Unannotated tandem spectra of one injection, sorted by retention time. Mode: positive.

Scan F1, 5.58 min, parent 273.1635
moz <- c(57.0700, 69.0701, 81.0706, 91.0557, 93.0698, 95.0853, 97.1020, 107.0866, 109.1012, 117.9367, 125.0966, 128.9513, 146.9600, 147.1177, 147.9614, 149.1326, 153.9578, 158.9624, 169.9781, 176.9713, 179.9723, 184.9698, 187.1481, 191.0875, 198.9315, 212.9622, 215.0504, 215.9602, 216.9439, 229.0310, 234.9522, 249.9402, 252.9634, 257.9671, 271.1371, 271.1531)
int <- c(9.9, 13.7, 22.5, 9.5, 7.5, 14.4, 10.1, 10.1, 9.0, 8.0, 10.5, 17.9, 29.2, 12.7, 7.7, 14.7, 17.7, 13.4, 12.9, 9.2, 7.3, 7.3, 8.7, 8.0, 15.9, 13.7, 9.2, 8.3, 32.0, 10.6, 100.0, 7.3, 33.0, 16.8, 8.3, 33.3)

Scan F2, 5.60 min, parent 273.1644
moz <- c(55.0539, 81.0703, 91.0547, 93.0709, 95.0852, 109.0997, 128.9508, 131.0859, 135.1159, 135.9451, 146.9613, 149.1328, 153.9557, 158.9604, 163.1494, 169.9770, 176.9717, 189.1658, 196.9328, 198.9303, 205.0620, 210.9697, 211.0171, 216.9441, 224.9261, 229.0282, 230.9951, 231.0769, 234.9122, 234.9515, 235.9526, 251.0715, 252.9612, 257.9669, 271.1525, 273.1672)
int <- c(3.0, 5.5, 3.1, 4.1, 3.1, 2.9, 9.4, 2.4, 5.0, 4.2, 3.8, 4.3, 3.4, 3.0, 4.7, 4.8, 5.0, 2.4, 2.3, 8.0, 2.1, 2.8, 2.7, 4.4, 2.3, 3.5, 2.4, 2.5, 2.9, 21.8, 2.4, 2.3, 8.1, 5.7, 6.6, 100.0)

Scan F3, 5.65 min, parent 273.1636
moz <- c(69.0700, 81.0705, 93.0711, 95.0849, 97.1005, 107.0855, 109.1008, 119.0855, 121.1000, 128.9507, 131.9741, 133.1001, 135.1182, 146.9617, 149.1303, 153.9557, 159.1176, 161.1322, 163.1510, 176.9687, 194.9720, 198.9305, 211.0165, 211.0426, 212.9509, 216.9413, 222.9559, 224.9293, 226.9662, 229.0301, 234.9529, 252.9632, 255.1743, 257.9692, 271.1508, 271.1717)
int <- c(14.6, 19.9, 20.5, 14.4, 17.8, 13.5, 15.9, 27.8, 9.0, 35.8, 11.0, 15.5, 9.1, 45.8, 9.7, 24.1, 10.5, 10.5, 14.6, 11.7, 9.1, 24.4, 12.9, 9.0, 11.7, 14.8, 12.1, 15.1, 21.4, 11.0, 100.0, 21.7, 10.9, 15.2, 65.5, 11.0)

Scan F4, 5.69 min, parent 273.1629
moz <- c(84.0460, 93.0690, 95.0857, 107.0858, 109.1016, 117.9346, 119.0853, 121.1004, 128.9520, 135.1181, 135.9441, 137.1326, 145.1007, 146.9615, 149.1320, 153.9564, 158.9600, 161.1332, 169.9782, 176.9718, 177.1626, 184.9677, 198.9305, 201.1635, 206.9167, 209.0314, 211.0166, 216.9419, 224.9300, 229.0318, 234.9100, 234.9517, 252.9622, 257.9672, 271.1524, 271.2414)
int <- c(14.6, 15.4, 38.4, 26.9, 12.0, 17.5, 11.4, 18.2, 48.9, 14.1, 13.7, 11.1, 10.2, 24.7, 10.1, 34.0, 25.1, 23.0, 20.3, 26.7, 10.6, 17.9, 22.0, 12.0, 15.3, 10.6, 11.6, 29.8, 13.7, 11.8, 15.3, 100.0, 26.8, 20.4, 83.0, 13.3)

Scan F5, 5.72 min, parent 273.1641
moz <- c(67.0547, 69.0700, 81.0701, 83.0870, 95.0858, 107.0857, 109.1018, 117.9342, 121.1011, 123.1172, 128.9509, 135.1183, 145.1002, 146.9616, 149.1324, 153.9564, 158.9628, 161.1319, 163.1442, 169.9767, 176.9719, 177.1652, 191.0516, 191.1822, 194.9422, 198.9312, 206.9174, 216.9410, 226.9653, 229.0285, 234.9532, 252.9625, 257.9657, 271.1510, 271.2404, 273.1674)
int <- c(1.2, 2.0, 2.5, 1.2, 3.0, 1.7, 2.5, 1.4, 2.4, 2.8, 3.4, 1.7, 1.4, 3.1, 1.7, 2.6, 1.8, 2.6, 1.9, 2.5, 3.7, 1.5, 1.5, 1.6, 1.9, 2.5, 1.9, 5.5, 1.6, 1.3, 11.8, 6.3, 4.4, 10.3, 2.0, 100.0)

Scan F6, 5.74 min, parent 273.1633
moz <- c(55.0543, 84.0436, 93.0713, 95.0856, 109.1013, 117.9353, 119.0862, 121.1007, 122.1054, 128.9501, 133.1014, 135.9467, 139.1110, 146.9618, 147.1182, 149.1313, 158.9619, 161.1307, 169.9772, 176.9728, 187.1480, 189.1642, 198.9296, 201.1647, 212.9641, 216.9421, 224.9304, 226.9639, 229.0283, 234.9217, 234.9517, 247.9398, 252.9635, 257.9676, 271.1511, 273.1670)
int <- c(2.2, 2.2, 2.7, 4.5, 3.9, 2.1, 2.2, 5.5, 1.4, 3.1, 2.8, 2.3, 1.7, 8.4, 1.7, 3.5, 2.4, 2.4, 1.6, 1.5, 1.5, 2.9, 5.1, 2.5, 3.7, 4.2, 3.0, 2.3, 4.0, 1.7, 13.3, 2.0, 5.1, 3.0, 13.0, 100.0)

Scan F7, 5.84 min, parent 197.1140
moz <- c(78.9975, 93.0696, 97.0075, 106.9919, 107.0864, 108.9578, 110.0082, 113.9636, 116.9761, 125.0026, 130.0088, 131.9742, 133.1007, 134.9869, 135.1167, 143.0128, 148.0185, 149.9854, 152.9977, 154.9904, 158.0034, 174.9851, 176.0138, 179.1065)
int <- c(4.9, 3.8, 18.7, 95.3, 4.0, 3.6, 3.3, 23.6, 72.7, 100.0, 3.0, 18.2, 7.9, 3.2, 4.5, 4.5, 29.6, 3.3, 6.4, 4.4, 40.5, 3.7, 31.0, 6.2)

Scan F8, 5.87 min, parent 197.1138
moz <- c(72.9374, 72.9860, 78.9972, 97.0077, 105.0695, 106.9921, 107.0848, 110.0095, 113.9636, 116.9764, 125.0023, 128.0193, 131.9742, 133.1013, 134.9874, 135.1176, 139.0177, 143.0135, 146.0292, 148.0188, 152.9975, 154.9907, 156.9742, 158.0032, 161.0963, 174.9847, 176.0132, 179.1063)
int <- c(4.4, 4.2, 9.6, 23.1, 3.8, 91.1, 8.0, 3.9, 16.9, 65.5, 100.0, 3.5, 19.7, 14.8, 3.9, 5.1, 3.0, 4.5, 4.0, 31.5, 6.6, 5.2, 3.4, 42.3, 4.5, 5.7, 41.4, 12.9)

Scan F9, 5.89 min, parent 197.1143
moz <- c(72.9377, 72.9860, 78.9965, 81.0700, 90.9485, 91.0553, 93.0698, 97.0079, 105.0698, 106.9918, 107.0868, 113.9639, 116.9762, 120.0239, 125.0026, 130.0092, 131.9747, 133.1012, 134.9876, 135.1168, 143.0131, 146.0288, 148.0186, 152.9984, 154.9903, 158.0027, 161.0964, 174.9848, 176.0137, 179.1069, 197.1172)
int <- c(4.6, 3.1, 6.0, 3.0, 3.3, 4.2, 5.4, 27.0, 3.1, 100.0, 4.4, 19.3, 77.0, 4.0, 95.8, 3.1, 15.3, 11.3, 4.0, 3.1, 3.6, 3.4, 34.5, 6.7, 5.1, 35.7, 6.8, 5.8, 33.3, 10.1, 3.4)

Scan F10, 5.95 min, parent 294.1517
moz <- c(45.0328, 55.0541, 57.0337, 57.0693, 59.0497, 69.0330, 71.0561, 81.0702, 87.0443, 88.0476, 98.9839, 105.0546, 121.1019, 142.0854, 149.0235, 149.9862, 155.0728, 157.1018, 171.0632, 176.1531, 176.9956, 193.0096, 204.9361, 204.9503, 211.0176, 221.0639, 222.9621, 227.0168, 229.0325, 234.9540, 235.1712, 252.0441, 256.2636, 257.9671, 265.9328, 292.2280)
int <- c(9.6, 6.7, 8.7, 10.2, 7.6, 100.0, 8.5, 10.9, 98.5, 11.0, 10.4, 16.2, 7.9, 11.2, 14.9, 6.1, 7.9, 7.0, 6.4, 6.5, 6.5, 9.7, 9.2, 15.9, 12.9, 8.1, 8.5, 8.5, 11.2, 12.1, 7.6, 7.7, 7.4, 6.1, 6.4, 7.6)

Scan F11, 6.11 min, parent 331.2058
moz <- c(57.0706, 81.0688, 93.0696, 98.9837, 99.0437, 109.1012, 116.9956, 121.0999, 123.0232, 140.0083, 146.1048, 149.0224, 161.1353, 167.0370, 174.9935, 188.9998, 197.0475, 199.1478, 208.8666, 213.0475, 219.9477, 231.1184, 232.8871, 235.1014, 235.1361, 236.9504, 246.9335, 264.9438, 273.1867, 283.1236, 283.2596, 285.0930, 291.1234, 307.1710, 329.1950, 331.2090)
int <- c(0.9, 1.6, 1.0, 15.3, 0.9, 0.9, 0.8, 1.5, 1.0, 2.2, 0.9, 4.6, 1.1, 0.8, 1.1, 0.8, 0.8, 0.8, 0.8, 0.8, 0.8, 0.8, 0.9, 1.0, 0.8, 1.0, 0.9, 1.0, 0.9, 0.8, 0.9, 0.8, 1.6, 1.1, 4.0, 100.0)

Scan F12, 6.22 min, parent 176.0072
moz <- c(63.0018, 72.9868, 78.9967, 88.9809, 97.0077, 106.9919, 116.9764, 120.0230, 125.0023, 130.0077, 134.9863, 143.0132, 148.0188, 152.9975, 158.0025)
int <- c(4.7, 4.1, 21.2, 5.2, 60.8, 91.1, 53.8, 8.4, 100.0, 9.2, 5.5, 6.5, 38.6, 6.3, 5.7)

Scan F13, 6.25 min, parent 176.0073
moz <- c(63.0019, 72.9861, 78.9969, 88.9812, 97.0075, 106.9919, 116.9760, 120.0236, 125.0025, 130.0079, 134.9866, 148.0185, 152.9975, 158.0027, 171.0354)
int <- c(6.9, 6.4, 19.0, 6.0, 58.3, 96.8, 78.3, 9.7, 100.0, 8.7, 7.2, 42.3, 7.4, 5.9, 3.4)

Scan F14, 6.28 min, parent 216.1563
moz <- c(57.0708, 69.0701, 78.9976, 93.0702, 97.0078, 97.0646, 106.9920, 107.0859, 111.0805, 111.1166, 114.0914, 116.9762, 119.0851, 125.0024, 130.0080, 131.9295, 132.0036, 133.9289, 135.1167, 143.0133, 148.0181, 149.9392, 150.0148, 152.1434, 152.9965, 153.1267, 158.0032, 161.0931, 166.0297, 167.9513, 169.9491, 170.1538, 176.0136, 198.1505, 199.0305, 214.1584)
int <- c(5.9, 31.4, 6.7, 7.0, 16.0, 7.9, 88.3, 7.1, 5.6, 5.4, 5.3, 63.0, 6.6, 100.0, 9.1, 10.7, 7.0, 11.7, 21.3, 9.8, 39.0, 9.3, 6.8, 10.1, 4.7, 10.1, 94.1, 4.3, 5.3, 5.1, 6.7, 4.4, 87.1, 5.7, 5.5, 4.3)

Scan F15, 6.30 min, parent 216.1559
moz <- c(57.0701, 67.0539, 69.0697, 71.0849, 78.9985, 79.0536, 86.0598, 93.0700, 97.0078, 97.0651, 106.9919, 107.0861, 109.1017, 111.1178, 116.9761, 120.0235, 125.0031, 130.0075, 131.9297, 133.9260, 134.9864, 135.1171, 143.0136, 148.0187, 149.9416, 150.0140, 152.1431, 152.9982, 153.1260, 153.1464, 158.0031, 169.9494, 170.1540, 171.0402, 176.0137, 198.1505)
int <- c(4.4, 4.6, 16.3, 5.1, 5.7, 11.3, 5.1, 11.0, 12.0, 5.1, 86.8, 6.7, 4.6, 5.4, 69.0, 6.0, 77.2, 11.7, 13.5, 5.1, 5.1, 16.8, 6.0, 35.5, 4.1, 4.1, 10.6, 10.0, 4.1, 5.6, 100.0, 4.4, 5.5, 5.5, 70.4, 7.3)

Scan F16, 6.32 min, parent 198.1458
moz <- c(69.0701, 72.9372, 78.9970, 97.0078, 106.9917, 113.9635, 116.9761, 120.0234, 125.0024, 128.9503, 130.0088, 131.9744, 134.9860, 143.0129, 146.9615, 148.0188, 152.9974, 153.9560, 158.0029, 176.0133)
int <- c(3.4, 3.2, 7.8, 27.7, 83.1, 8.3, 80.2, 6.0, 100.0, 3.0, 3.0, 6.7, 3.2, 5.7, 4.8, 33.8, 7.0, 4.0, 31.0, 36.1)

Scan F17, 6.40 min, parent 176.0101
moz <- c(72.9865, 78.9970, 88.9813, 91.0542, 97.0076, 106.9918, 116.9762, 120.0232, 125.0024, 130.0083, 134.9876, 139.0175, 143.0123, 148.0184, 152.9976, 158.0033, 176.0134)
int <- c(4.8, 18.0, 5.6, 3.3, 51.5, 82.1, 68.7, 7.7, 100.0, 8.4, 3.0, 3.5, 5.7, 48.5, 6.4, 5.2, 9.3)

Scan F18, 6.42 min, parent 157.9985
moz <- c(46.0285, 55.0176, 56.9642, 57.0700, 58.0649, 67.0547, 78.9966, 85.0651, 85.9456, 90.9474, 92.9489, 92.9870, 97.0072, 97.9685, 97.9906, 102.0325, 102.0899, 106.9938, 107.0415, 113.9652, 115.0379, 115.9640, 116.0033, 116.9755, 119.0594, 120.0250, 125.0016, 129.0683, 130.0067, 131.0829, 133.0201, 133.9729, 134.0118, 139.0163, 148.0185, 154.9902)
int <- c(8.4, 13.1, 54.9, 10.0, 100.0, 8.4, 8.5, 19.2, 6.1, 7.3, 6.7, 6.1, 46.2, 8.4, 14.8, 6.1, 8.3, 24.1, 6.2, 10.0, 9.5, 15.4, 8.4, 10.3, 8.1, 12.3, 27.5, 8.1, 9.9, 9.9, 6.2, 6.7, 9.6, 7.2, 16.7, 9.9)

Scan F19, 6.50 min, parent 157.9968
moz <- c(56.9431, 56.9646, 57.0701, 58.0646, 60.9568, 67.0535, 68.9981, 69.0709, 70.0655, 72.0807, 78.9990, 81.0703, 83.0846, 85.0647, 86.9455, 91.0568, 95.0486, 97.0077, 97.9921, 102.0914, 106.9917, 113.0364, 115.9626, 116.9758, 117.0595, 120.0247, 123.1173, 125.0029, 131.0848, 131.9733, 132.9777, 133.9731, 134.9847, 143.0388, 152.9973, 156.0812)
int <- c(6.4, 71.0, 18.3, 100.0, 7.2, 7.9, 8.7, 21.1, 9.0, 10.8, 9.7, 11.3, 7.3, 22.5, 7.1, 10.5, 11.9, 53.7, 12.4, 13.0, 26.1, 19.6, 15.3, 35.4, 7.7, 9.9, 15.3, 52.4, 12.6, 11.4, 7.5, 13.0, 7.1, 9.2, 9.0, 14.1)

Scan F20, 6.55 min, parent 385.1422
moz <- c(57.0320, 59.0493, 93.0700, 105.0684, 109.0261, 117.0920, 127.0367, 151.0233, 157.9651, 195.0639, 213.0751, 214.0754, 228.9985, 234.0260, 251.0612, 265.1014, 271.2145, 281.0737, 281.0815, 281.1017, 282.1038, 283.1035, 291.1374, 293.1529, 299.1120, 300.1123, 315.1749, 323.0875, 324.8522, 325.1956, 345.2202, 355.2502, 361.2175, 363.2370, 367.1358, 385.1476)
int <- c(13.7, 60.6, 19.5, 7.6, 10.2, 24.1, 8.7, 6.9, 8.1, 50.0, 69.1, 13.4, 8.8, 7.5, 8.3, 9.0, 7.5, 7.0, 8.3, 71.2, 16.2, 7.9, 7.6, 8.3, 87.1, 9.7, 9.3, 8.8, 7.9, 12.4, 10.9, 8.3, 22.5, 26.5, 7.5, 100.0)

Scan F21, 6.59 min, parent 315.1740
moz <- c(57.0696, 58.0727, 80.0534, 81.0700, 83.0510, 83.0850, 85.1013, 88.1122, 97.0278, 133.1016, 136.0101, 151.1104, 175.9768, 184.1932, 190.9449, 199.1492, 204.9198, 209.0155, 209.1014, 216.9023, 219.0937, 222.9901, 229.1338, 245.0731, 248.0046, 252.9211, 255.1438, 255.1564, 256.1613, 257.1646, 273.1126, 275.0001, 275.1626, 297.2260, 313.2354, 315.1785)
int <- c(7.0, 2.8, 2.1, 5.1, 3.1, 2.8, 3.9, 2.2, 3.3, 2.7, 2.3, 2.4, 2.2, 2.4, 2.3, 2.1, 2.3, 2.3, 2.7, 2.8, 2.6, 2.3, 2.3, 2.2, 2.1, 3.7, 2.3, 6.9, 2.8, 2.8, 2.6, 2.1, 10.1, 2.3, 6.1, 100.0)

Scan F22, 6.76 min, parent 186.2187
moz <- c(45.0335, 46.0648, 55.0538, 57.0694, 67.0185, 67.0536, 71.0855, 72.0805, 81.0701, 83.0853, 84.9593, 85.1013, 91.0520, 111.0216, 111.0641, 115.0484, 116.9733, 120.9804, 123.1174, 128.9633, 131.0856, 133.1019, 138.9907, 139.0187, 144.0367, 144.1379, 147.0642, 148.9620, 152.9716, 156.0705, 157.9729, 162.0063, 164.0118, 171.9767, 174.9834, 186.2216)
int <- c(1.6, 9.7, 4.4, 20.5, 1.7, 2.2, 9.0, 1.5, 2.8, 2.4, 23.8, 3.0, 1.7, 2.8, 1.5, 1.6, 2.9, 3.0, 2.1, 1.7, 1.8, 1.6, 4.9, 2.0, 2.0, 3.2, 2.0, 2.3, 2.2, 1.5, 2.0, 3.8, 2.7, 1.7, 1.7, 100.0)

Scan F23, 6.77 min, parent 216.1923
moz <- c(55.0542, 57.0695, 67.0527, 69.0697, 71.0486, 71.0856, 79.0548, 81.0696, 83.0855, 84.0891, 93.0697, 95.0857, 97.0077, 97.1012, 100.0748, 106.9918, 107.0857, 109.1007, 111.0803, 116.9760, 117.9801, 121.1002, 125.0027, 130.0072, 131.9304, 132.0045, 133.9288, 135.1170, 148.0188, 149.9386, 151.9375, 158.0028, 167.9503, 169.9491, 176.0134, 199.0288)
int <- c(22.8, 17.1, 5.9, 25.5, 4.5, 6.6, 5.0, 12.3, 27.5, 4.9, 12.9, 12.7, 9.3, 10.6, 4.3, 57.9, 5.4, 4.7, 5.1, 63.9, 4.6, 4.9, 70.0, 12.0, 10.1, 4.8, 5.4, 6.4, 36.8, 5.6, 4.6, 85.8, 9.3, 5.2, 100.0, 5.7)

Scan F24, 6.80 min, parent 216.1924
moz <- c(55.0539, 57.0695, 67.0547, 69.0698, 72.0802, 78.9969, 79.0537, 81.0698, 83.0855, 84.0882, 93.0702, 95.0853, 97.0079, 97.0653, 97.1014, 106.9920, 107.0847, 116.9761, 120.0235, 121.1016, 125.0022, 130.0067, 131.9286, 133.9303, 148.0184, 149.9393, 150.0132, 152.9969, 158.0027, 159.0052, 163.1480, 166.0289, 167.9524, 169.9478, 176.0136, 199.0312)
int <- c(32.7, 5.2, 3.9, 21.1, 4.5, 4.6, 5.8, 14.1, 25.6, 5.8, 4.5, 11.1, 16.0, 4.1, 9.3, 62.2, 7.1, 55.3, 4.5, 4.1, 79.5, 7.7, 3.9, 5.3, 34.0, 4.7, 5.9, 9.3, 67.4, 4.0, 7.7, 10.0, 5.6, 5.5, 100.0, 6.1)

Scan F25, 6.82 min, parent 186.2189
moz <- c(46.0679, 55.0555, 55.9338, 56.9647, 57.0343, 57.0696, 60.9584, 67.0520, 69.0328, 81.0699, 83.0851, 84.9599, 85.1008, 88.0763, 93.0390, 93.0703, 95.0857, 100.0339, 106.0052, 110.0114, 123.0809, 123.1190, 126.0427, 130.0222, 133.9728, 138.9911, 139.1110, 142.0573, 144.0651, 144.1384, 148.0161, 150.0304, 153.0811, 162.0084, 169.1440, 186.2215)
int <- c(6.6, 5.1, 5.4, 5.2, 5.7, 13.8, 3.9, 7.3, 8.3, 17.1, 6.1, 41.8, 7.6, 13.7, 3.9, 5.0, 5.4, 5.3, 4.7, 4.1, 4.3, 4.4, 4.7, 3.9, 4.1, 34.8, 6.3, 5.7, 4.4, 23.6, 4.2, 4.3, 5.4, 15.6, 4.7, 100.0)

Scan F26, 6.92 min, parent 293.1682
moz <- c(69.0333, 71.0854, 81.0721, 91.0531, 95.0868, 103.0755, 115.0388, 119.0851, 131.0543, 133.0481, 138.0920, 148.9843, 149.0242, 157.0124, 157.0488, 160.0828, 163.0585, 166.9955, 179.0785, 182.9917, 185.0390, 187.0035, 189.0067, 191.0172, 195.1372, 203.0910, 213.0347, 217.0813, 219.1187, 222.9386, 222.9617, 233.0767, 247.0847, 251.0899, 251.1250, 270.9842)
int <- c(11.2, 10.5, 19.5, 19.3, 11.3, 10.2, 15.7, 10.9, 10.7, 13.6, 10.2, 23.8, 21.2, 13.9, 100.0, 9.9, 10.7, 33.0, 9.4, 18.7, 8.9, 12.9, 9.6, 9.1, 26.5, 8.9, 10.1, 9.4, 14.4, 10.9, 15.2, 11.2, 10.9, 23.2, 17.9, 11.7)

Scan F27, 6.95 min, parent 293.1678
moz <- c(55.0542, 69.0696, 81.0681, 87.0432, 89.0598, 91.0527, 95.0848, 98.9829, 99.0440, 109.1009, 125.0042, 131.0846, 133.0497, 133.1024, 138.9908, 144.1367, 148.9841, 149.0247, 151.1473, 157.0506, 161.1315, 164.9797, 166.9944, 180.0020, 182.9899, 185.0427, 204.9257, 222.9405, 222.9628, 229.9424, 231.0829, 235.1737, 241.1010, 244.0894, 245.9553, 257.9673)
int <- c(11.2, 11.8, 24.6, 10.4, 12.6, 12.1, 10.7, 11.7, 20.6, 17.9, 9.6, 14.6, 23.8, 22.2, 9.9, 11.5, 15.4, 14.3, 12.9, 93.7, 11.0, 14.3, 100.0, 10.4, 28.0, 10.9, 13.9, 21.0, 17.5, 10.6, 10.1, 9.8, 11.3, 9.8, 13.9, 12.1)

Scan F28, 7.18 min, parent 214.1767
moz <- c(55.0541, 57.0689, 67.0542, 69.0696, 79.0535, 81.0696, 83.0851, 84.9592, 89.0600, 90.9037, 93.0690, 95.0857, 106.9918, 109.1011, 116.9757, 119.0855, 125.0030, 130.0073, 131.0624, 131.9299, 133.9309, 138.9924, 140.0667, 148.0182, 149.9406, 150.0140, 158.0030, 158.0775, 159.0798, 162.0070, 167.0833, 167.9514, 168.0828, 169.9507, 172.9553, 176.0134)
int <- c(49.8, 13.7, 58.2, 51.9, 19.6, 69.8, 25.9, 60.8, 16.7, 15.1, 19.4, 97.2, 59.9, 28.7, 48.5, 17.5, 99.2, 12.9, 36.2, 65.5, 14.7, 24.5, 35.2, 45.0, 15.8, 35.4, 64.6, 100.0, 18.4, 13.4, 79.4, 38.4, 11.9, 22.2, 12.8, 56.6)

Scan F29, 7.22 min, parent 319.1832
moz <- c(58.0654, 81.0720, 83.0483, 83.0848, 91.0546, 113.0958, 116.0308, 129.0711, 135.1168, 138.9877, 156.9995, 157.0595, 159.1164, 163.1506, 169.0679, 183.1716, 186.0538, 187.0164, 190.9478, 201.0911, 211.2430, 212.2363, 224.9309, 226.2148, 226.9522, 240.1147, 252.9247, 256.2657, 258.1190, 259.2040, 261.1451, 277.1426, 277.1756, 279.2048, 280.0773, 295.1031)
int <- c(28.6, 25.1, 24.8, 15.9, 100.0, 21.7, 15.2, 16.8, 15.0, 16.6, 22.1, 40.3, 13.6, 16.6, 15.0, 22.6, 18.1, 14.3, 14.5, 15.4, 13.6, 19.0, 13.9, 58.8, 17.9, 20.4, 13.6, 46.3, 15.9, 17.2, 22.4, 17.9, 33.1, 28.0, 14.3, 21.5)

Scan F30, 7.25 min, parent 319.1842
moz <- c(56.9652, 69.0695, 71.0852, 81.0693, 85.0637, 91.0548, 95.0883, 105.0679, 117.0696, 119.0862, 121.0994, 136.1121, 138.9794, 147.1167, 153.0071, 157.0604, 157.1016, 158.0588, 165.1267, 178.0579, 183.1757, 189.0748, 199.9922, 201.9588, 224.9284, 226.2170, 249.1158, 257.1289, 257.1568, 259.1274, 277.1779, 278.1412, 279.2045, 295.1057, 317.1961, 317.2092)
int <- c(22.7, 40.7, 27.1, 26.4, 30.1, 85.3, 29.3, 28.2, 35.2, 26.0, 24.9, 22.3, 22.3, 42.1, 30.4, 64.1, 38.5, 26.7, 36.6, 27.1, 28.6, 22.3, 27.5, 29.3, 29.7, 100.0, 35.5, 24.9, 26.7, 26.7, 30.8, 30.4, 24.9, 30.1, 31.5, 31.1)

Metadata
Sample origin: Taonia atomaria
Mass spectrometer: LCMS q-TOF
Material: thallus surface
Extract: methanol surface dip (5 s)
Title: Taonia atomaria intrathallE project LCMS pos
MassIVE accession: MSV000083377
